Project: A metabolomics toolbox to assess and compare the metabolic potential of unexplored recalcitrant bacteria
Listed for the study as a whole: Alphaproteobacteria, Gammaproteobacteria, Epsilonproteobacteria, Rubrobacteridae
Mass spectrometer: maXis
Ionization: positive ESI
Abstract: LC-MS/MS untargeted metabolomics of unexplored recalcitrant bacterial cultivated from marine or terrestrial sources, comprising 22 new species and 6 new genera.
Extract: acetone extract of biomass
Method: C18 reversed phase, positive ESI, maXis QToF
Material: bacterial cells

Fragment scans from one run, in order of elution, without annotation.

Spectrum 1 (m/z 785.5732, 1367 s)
above 33% of base peak: 785.5727
below 8%: 717.4872 716.4831 226.9502

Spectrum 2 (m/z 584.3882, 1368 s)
above 33% of base peak: 584.3885
below 8%: 242.9256

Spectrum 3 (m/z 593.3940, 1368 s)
above 33% of base peak: 593.3942
below 8%: 562.8746 562.3752 457.3592

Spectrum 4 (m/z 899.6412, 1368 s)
above 33% of base peak: 899.6395
below 8%: 226.9515

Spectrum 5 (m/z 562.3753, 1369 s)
above 33% of base peak: 562.3752
below 8%: 429.3310

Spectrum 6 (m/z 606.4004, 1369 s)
above 33% of base peak: 606.4011
below 8%: 265.9625 227.2001 226.9514 129.9874 90.9762 85.9971

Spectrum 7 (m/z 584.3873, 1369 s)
above 33% of base peak: 584.3880
below 8%: 226.9504

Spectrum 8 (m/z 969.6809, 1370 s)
above 33% of base peak: 969.6813

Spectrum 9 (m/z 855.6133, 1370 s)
above 33% of base peak: 855.6136
below 8%: 226.9510

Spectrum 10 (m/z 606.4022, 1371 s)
above 33% of base peak: 606.4014
below 8%: 265.9621 227.2003 226.9514 129.9869 90.9763

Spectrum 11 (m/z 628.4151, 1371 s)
above 33% of base peak: 628.4142
below 8%: 562.3748 227.2009

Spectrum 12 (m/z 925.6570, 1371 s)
above 33% of base peak: 925.6557

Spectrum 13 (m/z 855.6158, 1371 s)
above 33% of base peak: 855.6149

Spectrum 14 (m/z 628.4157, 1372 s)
above 33% of base peak: 628.4148
below 8%: 227.1994

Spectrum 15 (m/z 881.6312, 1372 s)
above 33% of base peak: 881.6299

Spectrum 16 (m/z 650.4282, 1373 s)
above 33% of base peak: 650.4275
below 8%: 632.4178 227.2008

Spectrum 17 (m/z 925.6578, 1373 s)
above 33% of base peak: 925.6555

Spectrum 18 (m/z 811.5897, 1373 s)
above 33% of base peak: 811.5891
below 8%: 401.9356 265.9621 226.9519 129.9864 90.9762

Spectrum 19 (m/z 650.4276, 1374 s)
above 33% of base peak: 650.4276
below 8%: 632.4160 242.9256 227.2015

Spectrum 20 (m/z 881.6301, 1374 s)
above 33% of base peak: 881.6299

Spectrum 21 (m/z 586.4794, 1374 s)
above 33% of base peak: 586.4789
8-33%: 584.8896 584.3884
below 8%: 584.4649

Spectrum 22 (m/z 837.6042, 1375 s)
above 33% of base peak: 837.6046
below 8%: 430.9134 362.9255 226.9511 158.9631 90.9765

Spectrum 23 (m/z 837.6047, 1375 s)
above 33% of base peak: 837.6038
below 8%: 430.9127 362.9263 294.9384 226.9513 90.9766

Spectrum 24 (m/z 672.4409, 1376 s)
above 33% of base peak: 672.4406
below 8%: 654.9299 654.4313 265.9623 227.2015 226.9517 129.9871 90.9768

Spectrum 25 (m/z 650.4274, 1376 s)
above 33% of base peak: 650.4282
below 8%: 632.4193 227.2013

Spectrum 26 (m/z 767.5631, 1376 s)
above 33% of base peak: 767.5623
8-33%: 766.0063 765.5005 226.9512
below 8%: 362.9278 90.9770

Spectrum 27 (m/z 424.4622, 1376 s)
above 33% of base peak: 424.4620
8-33%: 422.3786
below 8%: 134.0958

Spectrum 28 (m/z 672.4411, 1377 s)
above 33% of base peak: 672.4399
below 8%: 655.4303 654.9319 654.4289 265.9625 226.9504 90.9766

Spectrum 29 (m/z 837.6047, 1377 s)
above 33% of base peak: 837.6044
below 8%: 226.9521

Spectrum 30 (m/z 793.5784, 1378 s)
above 33% of base peak: 793.5780
